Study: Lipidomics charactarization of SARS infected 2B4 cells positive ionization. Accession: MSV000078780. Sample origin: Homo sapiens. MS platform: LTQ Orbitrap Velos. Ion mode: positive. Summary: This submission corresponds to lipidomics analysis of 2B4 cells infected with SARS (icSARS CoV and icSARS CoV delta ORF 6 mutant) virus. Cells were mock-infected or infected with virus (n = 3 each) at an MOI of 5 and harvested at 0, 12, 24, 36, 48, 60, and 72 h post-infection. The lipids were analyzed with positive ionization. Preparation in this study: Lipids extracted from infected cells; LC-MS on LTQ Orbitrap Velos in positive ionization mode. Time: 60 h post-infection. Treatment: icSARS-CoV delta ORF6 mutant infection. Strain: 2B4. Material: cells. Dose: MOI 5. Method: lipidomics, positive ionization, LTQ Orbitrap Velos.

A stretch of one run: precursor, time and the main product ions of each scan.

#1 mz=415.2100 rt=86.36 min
peaks <- data.frame(mz = c(119.0458, 295.1665, 277.1616, 397.3527, 126.9575, 279.1620, 133.0309, 247.1058),
  y = c(1000, 229, 103, 89, 62, 36, 31, 30))

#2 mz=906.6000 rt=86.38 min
peaks <- data.frame(mz = c(821.5221, 605.5471, 646.5281, 607.6797, 283.2683, 889.6740, 633.6570, 747.4753, 871.1641, 787.7713, 661.4960, 819.5529, 831.6810, 287.0187),
  y = c(1000, 501, 379, 336, 249, 203, 169, 153, 137, 121, 118, 116, 110, 101))

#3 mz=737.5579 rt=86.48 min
peaks <- data.frame(mz = c(263.2561, 719.6967, 663.5759, 720.5962, 613.6054, 242.1265, 323.3579, 597.5275, 672.2011, 583.4827, 455.2378, 608.5126, 601.5076, 529.4053),
  y = c(1000, 476, 233, 182, 128, 122, 122, 107, 99, 97, 96, 89, 89, 85))

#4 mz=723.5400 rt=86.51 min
peaks <- data.frame(mz = c(599.6121, 706.6389, 723.5499, 664.6890, 364.3226, 597.2874, 705.7040, 600.6361, 625.7496, 365.3462, 577.7690, 360.3464, 555.5368, 233.2595),
  y = c(1000, 166, 154, 142, 124, 98, 89, 77, 69, 68, 53, 46, 39, 35))

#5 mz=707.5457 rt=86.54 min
peaks <- data.frame(mz = c(183.9818, 185.0841, 689.7000, 579.4512, 648.3791, 573.3501, 353.1649, 675.3497, 606.5996, 566.8005, 592.5964, 580.4155, 359.1813, 406.1680),
  y = c(1000, 193, 172, 61, 56, 56, 55, 55, 52, 51, 48, 46, 46, 45))

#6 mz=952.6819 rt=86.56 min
peaks <- data.frame(mz = c(867.5848, 605.5996, 918.6975, 691.5300, 653.6799, 935.9919, 633.8021, 732.7689, 323.0883, 470.5094, 313.3195, 642.8453, 727.4909, 692.5099),
  y = c(1000, 320, 206, 182, 167, 156, 142, 142, 132, 129, 114, 106, 97, 79))

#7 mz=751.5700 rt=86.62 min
peaks <- data.frame(mz = c(364.3565, 733.6768, 365.3029, 627.5967, 387.3329, 390.3425, 610.5811, 388.3343, 391.3400, 361.2050, 362.4185, 277.3216, 393.4215, 709.5711),
  y = c(1000, 829, 719, 660, 525, 473, 407, 323, 314, 289, 266, 242, 226, 184))

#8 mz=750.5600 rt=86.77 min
peaks <- data.frame(mz = c(364.2543, 390.2702, 387.3255, 732.5739, 392.3546, 361.2314, 609.6743, 707.6328, 365.1737, 626.5306, 359.3602, 266.3224, 733.3017),
  y = c(1000, 622, 422, 330, 216, 150, 93, 89, 84, 79, 54, 35, 30))

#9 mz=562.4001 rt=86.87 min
peaks <- data.frame(mz = c(544.5934, 545.3932, 526.8906, 261.2396, 502.2458, 527.5909, 517.5867, 447.4403, 427.0231, 546.0005, 279.3344, 219.1440, 274.2408, 191.2386),
  y = c(1000, 580, 481, 261, 242, 227, 224, 215, 204, 197, 186, 164, 158, 158))

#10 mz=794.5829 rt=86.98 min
peaks <- data.frame(mz = c(653.5600, 523.5739, 184.0415, 735.5398, 521.5363, 495.5350, 549.6763, 459.1475, 537.5156, 776.6803, 457.2946, 551.5190, 535.5656, 777.7574),
  y = c(1000, 630, 596, 508, 235, 206, 202, 189, 126, 124, 109, 107, 98, 97))

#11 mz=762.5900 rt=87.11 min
peaks <- data.frame(mz = c(184.0645, 577.5778, 185.0985, 621.6638, 186.0233, 744.6959, 675.5843, 719.3773),
  y = c(1000, 469, 231, 88, 70, 40, 37, 31))

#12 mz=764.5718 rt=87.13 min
peaks <- data.frame(mz = c(623.5793, 493.5779, 746.3264, 521.5571, 705.6497, 378.3842, 507.4225, 650.5385, 185.0177, 184.0426, 747.9873, 719.6789, 640.6516, 387.3069),
  y = c(1000, 334, 322, 225, 177, 113, 112, 108, 93, 85, 70, 68, 68, 63))

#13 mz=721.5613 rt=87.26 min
peaks <- data.frame(mz = c(184.0782, 595.4026, 606.3260, 661.5528, 704.5949, 703.8922, 597.6746, 185.1677, 469.3961, 507.5986, 588.5461, 623.6095, 679.6816, 610.3894),
  y = c(1000, 511, 424, 292, 229, 194, 142, 81, 52, 51, 45, 40, 39, 38))

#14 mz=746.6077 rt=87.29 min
peaks <- data.frame(mz = c(605.5803, 184.0095, 703.6050, 704.6742, 728.5353, 185.0304),
  y = c(1000, 998, 140, 42, 38, 31))

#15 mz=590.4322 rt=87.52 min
peaks <- data.frame(mz = c(573.4709, 530.5604, 574.7695, 454.3571, 447.1478, 513.5761, 221.1647, 467.3305, 546.3584, 529.9316, 475.4115, 576.6287, 484.3181, 531.4935),
  y = c(1000, 69, 66, 64, 57, 44, 41, 38, 37, 36, 36, 32, 32, 30))

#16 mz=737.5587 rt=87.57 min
peaks <- data.frame(mz = c(263.2537, 737.5513, 719.6125, 663.5090, 519.3204, 319.2282, 321.1858, 189.1701, 475.3878, 455.1572, 695.4485, 184.0186, 613.5978, 720.6025),
  y = c(1000, 629, 291, 144, 137, 129, 128, 127, 122, 119, 118, 112, 108, 105))

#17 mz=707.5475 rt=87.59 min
peaks <- data.frame(mz = c(184.0128, 185.0046, 689.6379, 690.5695, 592.2852, 581.4694, 186.1327, 648.1252, 646.1136, 595.3125, 583.5113, 372.4180, 561.9368, 332.3417),
  y = c(1000, 230, 177, 129, 102, 93, 88, 40, 38, 38, 36, 36, 33, 31))

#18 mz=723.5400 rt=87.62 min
peaks <- data.frame(mz = c(599.5375, 705.6363, 664.6707, 365.3716, 364.2983, 664.0327, 597.4348, 625.6720, 577.5384, 714.7606, 607.4987, 356.8606, 360.2786, 335.2686),
  y = c(1000, 235, 213, 156, 150, 124, 79, 65, 63, 59, 54, 49, 47, 46))

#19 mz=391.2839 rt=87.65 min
peaks <- data.frame(mz = c(261.0474, 148.9206, 279.1464, 113.1169, 373.3564, 166.9394, 261.9510, 195.0698, 374.4204, 251.0719, 361.7948, 359.1906, 177.2063, 277.3023),
  y = c(1000, 988, 831, 548, 391, 263, 126, 120, 111, 101, 94, 92, 89, 74))

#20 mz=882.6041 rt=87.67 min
peaks <- data.frame(mz = c(622.5735, 621.5689, 599.6292, 600.7875, 283.0462, 795.5931, 287.0477, 623.6223, 577.5820, 581.6280, 697.4330, 865.2955, 306.0054, 568.3340),
  y = c(1000, 323, 298, 291, 288, 253, 233, 162, 133, 130, 124, 120, 116, 113))

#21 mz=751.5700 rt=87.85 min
peaks <- data.frame(mz = c(364.3181, 365.3264, 388.4514, 387.3983, 610.6600, 733.6199, 391.3447, 393.3350, 390.3666, 392.3463, 362.2808, 627.7241, 653.4960, 277.3336),
  y = c(1000, 845, 528, 419, 362, 357, 354, 298, 275, 240, 211, 169, 142, 121))

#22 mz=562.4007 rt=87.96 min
peaks <- data.frame(mz = c(544.6250, 545.7560, 528.5442, 280.1823, 262.7209, 410.4216, 526.5228, 477.1650, 502.5133, 209.1541, 385.6625, 273.1477, 255.2915, 516.5393),
  y = c(1000, 561, 494, 455, 453, 392, 356, 320, 300, 248, 244, 231, 208, 197))

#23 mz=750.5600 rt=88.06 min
peaks <- data.frame(mz = c(364.3492, 390.3351, 387.3834, 732.5809, 392.3083, 361.3559, 707.7092, 365.2568, 266.2896, 609.6262, 626.6036, 359.2667, 184.0541, 510.5825),
  y = c(1000, 742, 475, 466, 287, 155, 92, 74, 68, 67, 62, 56, 54, 53))

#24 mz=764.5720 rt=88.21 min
peaks <- data.frame(mz = c(623.5587, 705.6746, 184.1168, 579.6448, 378.3800, 746.1238, 746.8807, 387.3530, 521.5108, 605.9200, 704.6334, 679.7180, 677.4100, 633.4451),
  y = c(1000, 238, 204, 194, 148, 116, 111, 110, 108, 105, 97, 91, 81, 72))

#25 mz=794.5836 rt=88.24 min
peaks <- data.frame(mz = c(653.6904, 523.5313, 735.6391, 184.0727, 521.5652, 549.6039, 457.3039, 459.4010, 495.5042, 777.8111, 437.2841, 535.5732, 537.6713, 438.3477),
  y = c(1000, 870, 619, 605, 340, 282, 199, 170, 163, 160, 142, 119, 118, 82))

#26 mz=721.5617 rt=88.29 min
peaks <- data.frame(mz = c(595.4286, 184.0793, 704.6920, 703.9245, 606.5029, 661.5593, 185.0705, 716.7823, 597.6060, 596.3412, 605.8738, 465.4231, 469.2694, 580.9801),
  y = c(1000, 949, 576, 533, 369, 353, 196, 166, 148, 141, 126, 97, 92, 65))

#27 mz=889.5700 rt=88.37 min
peaks <- data.frame(mz = c(629.6151, 283.0546, 605.5116, 758.7097, 788.5251, 607.6145, 871.6697, 505.2451, 604.5170, 647.6618, 772.5405, 623.2384, 283.9538, 345.3038),
  y = c(1000, 466, 439, 341, 218, 203, 199, 189, 180, 153, 144, 143, 124, 112))

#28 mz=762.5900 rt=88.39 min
peaks <- data.frame(mz = c(184.0126, 577.5897, 185.0217, 378.3191, 621.6243, 186.0537, 744.7301, 723.6539, 579.4579, 462.5164, 638.7625),
  y = c(1000, 412, 215, 88, 85, 61, 41, 38, 36, 30, 30))

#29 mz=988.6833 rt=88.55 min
peaks <- data.frame(mz = c(689.7422, 970.5190, 903.6778, 971.9506, 730.9247, 715.5613, 732.5521, 703.7714, 717.9404, 979.9292, 930.6719, 629.5764, 575.5546, 577.6802),
  y = c(1000, 586, 477, 394, 258, 225, 207, 198, 174, 171, 141, 128, 127, 114))

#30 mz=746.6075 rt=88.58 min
peaks <- data.frame(mz = c(184.0232, 605.5854, 703.5240, 728.7935, 729.6348),
  y = c(1000, 982, 112, 44, 35))

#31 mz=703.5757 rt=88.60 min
peaks <- data.frame(mz = c(184.0152, 685.6256, 364.3251, 365.3049, 605.5283, 686.5273, 340.3065, 568.8835),
  y = c(1000, 228, 174, 121, 75, 56, 53, 36))

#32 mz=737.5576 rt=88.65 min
peaks <- data.frame(mz = c(263.2070, 719.9800, 663.5551, 475.4668, 601.5733, 661.6216, 455.5226, 245.2784, 613.6619, 211.0213, 437.7041, 507.3710, 519.9429, 491.3543),
  y = c(1000, 193, 162, 161, 127, 120, 117, 116, 99, 97, 95, 94, 94, 85))

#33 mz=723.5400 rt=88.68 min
peaks <- data.frame(mz = c(599.5674, 706.4855, 364.2535, 625.5806, 600.5688, 680.8674, 664.3871, 705.6068, 365.3652, 663.5898, 299.0880, 278.3500, 236.1380, 359.2266),
  y = c(1000, 213, 174, 162, 141, 127, 123, 118, 81, 72, 44, 40, 39, 39))

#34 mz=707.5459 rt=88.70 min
peaks <- data.frame(mz = c(184.0225, 689.7228, 581.4530, 185.0857, 647.5189, 546.9078, 447.2784, 583.6400, 690.6207, 698.4587, 691.6024, 663.2928, 185.9952, 497.2682),
  y = c(1000, 124, 114, 87, 74, 65, 65, 62, 61, 52, 45, 41, 40, 38))

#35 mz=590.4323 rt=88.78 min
peaks <- data.frame(mz = c(573.4813, 530.7721, 572.5391, 555.3232, 424.2884, 376.3213, 529.3824, 501.3881, 265.3014, 436.4677),
  y = c(1000, 135, 126, 53, 50, 46, 39, 39, 33, 31))

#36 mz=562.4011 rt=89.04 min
peaks <- data.frame(mz = c(544.3658, 545.4547, 491.6884, 237.2685, 518.3295, 256.2412, 457.7567, 227.2108, 132.1766, 280.1740, 445.2391, 340.1013, 151.8751, 326.2731),
  y = c(1000, 705, 418, 347, 298, 261, 252, 231, 211, 186, 179, 177, 169, 160))

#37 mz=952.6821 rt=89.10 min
peaks <- data.frame(mz = c(867.6842, 934.6389, 821.6041, 624.7841, 935.6592, 890.9393, 633.4966, 632.5762, 602.3649, 735.0016, 682.7101, 816.2753, 908.6114, 651.5419),
  y = c(1000, 822, 442, 340, 328, 314, 276, 258, 230, 190, 181, 176, 166, 152))

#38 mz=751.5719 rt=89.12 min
peaks <- data.frame(mz = c(364.2123, 365.2319, 390.3478, 610.7439, 388.3985, 391.4010, 708.6015, 393.3583, 627.5658, 733.6829, 362.2790, 739.5025, 605.7579, 735.0687),
  y = c(1000, 584, 521, 453, 439, 359, 291, 244, 243, 193, 184, 169, 135, 127))

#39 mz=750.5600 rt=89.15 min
peaks <- data.frame(mz = c(364.2984, 390.3447, 387.2979, 392.3392, 732.6447, 609.5614, 361.1379, 626.5274, 733.4241, 707.5400, 385.1681, 359.3320),
  y = c(1000, 486, 349, 255, 250, 138, 77, 75, 46, 43, 38, 35))

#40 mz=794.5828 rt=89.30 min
peaks <- data.frame(mz = c(735.6795, 523.6129, 653.6083, 184.0322, 521.5332, 549.6418, 457.2657, 777.6976, 551.6842, 776.4745, 495.5129, 537.5145, 459.2910, 509.5448),
  y = c(1000, 967, 828, 597, 358, 227, 212, 150, 141, 138, 137, 133, 130, 123))

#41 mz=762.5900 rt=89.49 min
peaks <- data.frame(mz = c(184.0045, 577.6227, 185.0103, 186.0605, 621.5652, 744.9831, 523.9948, 378.4281, 465.6857, 476.4926, 579.4468, 719.3550),
  y = c(1000, 631, 314, 117, 59, 51, 45, 41, 37, 33, 32, 31))

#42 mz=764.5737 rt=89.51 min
peaks <- data.frame(mz = c(623.5289, 493.5797, 378.3654, 746.6513, 184.0372, 705.6290, 721.5654, 641.6442, 706.6906, 465.4920, 185.9783, 579.6263, 387.2141, 681.8944),
  y = c(1000, 274, 203, 179, 111, 90, 90, 87, 76, 76, 73, 60, 49, 46))

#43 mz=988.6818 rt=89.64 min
peaks <- data.frame(mz = c(903.6194, 970.5991, 818.1092, 653.8459, 972.1662, 629.8845, 717.7806, 627.5527, 718.6762, 309.2220, 689.5501, 688.4763, 654.6915, 767.5624),
  y = c(1000, 423, 328, 302, 274, 270, 202, 154, 121, 120, 119, 107, 106, 99))

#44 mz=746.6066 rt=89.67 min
peaks <- data.frame(mz = c(183.9848, 605.5499, 703.5305, 704.5964, 184.9909, 729.6407),
  y = c(1000, 938, 237, 48, 39, 34))

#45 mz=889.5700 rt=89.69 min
peaks <- data.frame(mz = c(629.6576, 758.7106, 871.5784, 505.3589, 283.0449, 607.6728, 804.8137, 772.8428, 487.3189, 628.5738, 843.6571, 722.5905, 627.6348, 309.2002),
  y = c(1000, 827, 435, 430, 387, 257, 188, 156, 149, 136, 126, 117, 111, 102))

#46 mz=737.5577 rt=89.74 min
peaks <- data.frame(mz = c(263.3053, 583.6212, 475.3643, 601.6686, 720.4905, 719.5356, 548.8967, 591.6013, 679.6407, 678.9689, 613.6585, 663.4543, 547.4155, 454.3520),
  y = c(1000, 297, 242, 231, 162, 150, 136, 135, 92, 92, 90, 86, 84, 68))

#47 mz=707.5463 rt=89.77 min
peaks <- data.frame(mz = c(184.0181, 689.6770, 186.0613, 185.1140, 581.6011, 671.6227, 647.5223, 571.3455, 454.2744, 491.5281, 266.2541, 580.4116, 497.3504, 669.1693),
  y = c(1000, 155, 154, 142, 121, 96, 92, 91, 66, 65, 63, 54, 54, 48))

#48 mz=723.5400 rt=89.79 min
peaks <- data.frame(mz = c(599.4998, 706.5687, 664.6268, 625.6976, 705.5733, 364.2410, 249.3098, 597.4630, 600.4574, 327.7893, 663.4530, 593.3137, 714.6118, 365.2030),
  y = c(1000, 233, 201, 182, 155, 121, 80, 76, 68, 58, 57, 50, 49, 41))

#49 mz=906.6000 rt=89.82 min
peaks <- data.frame(mz = c(821.6906, 889.9126, 646.5895, 401.2261, 747.5897, 819.4958, 592.6042, 605.5916, 647.5378, 624.7507, 613.6190, 649.5659, 607.6934, 604.6845),
  y = c(1000, 618, 406, 308, 293, 204, 196, 186, 184, 179, 177, 169, 162, 141))

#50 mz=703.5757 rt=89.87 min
peaks <- data.frame(mz = c(184.0161, 685.6700, 364.3472, 365.3120, 339.3665, 686.6650, 340.2243, 695.6676),
  y = c(1000, 206, 143, 119, 89, 40, 37, 32))

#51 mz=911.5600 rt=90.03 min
peaks <- data.frame(mz = c(651.5911, 283.0128, 629.5787, 650.7572, 649.6049, 669.7703, 652.5663),
  y = c(1000, 350, 228, 114, 93, 72, 33))
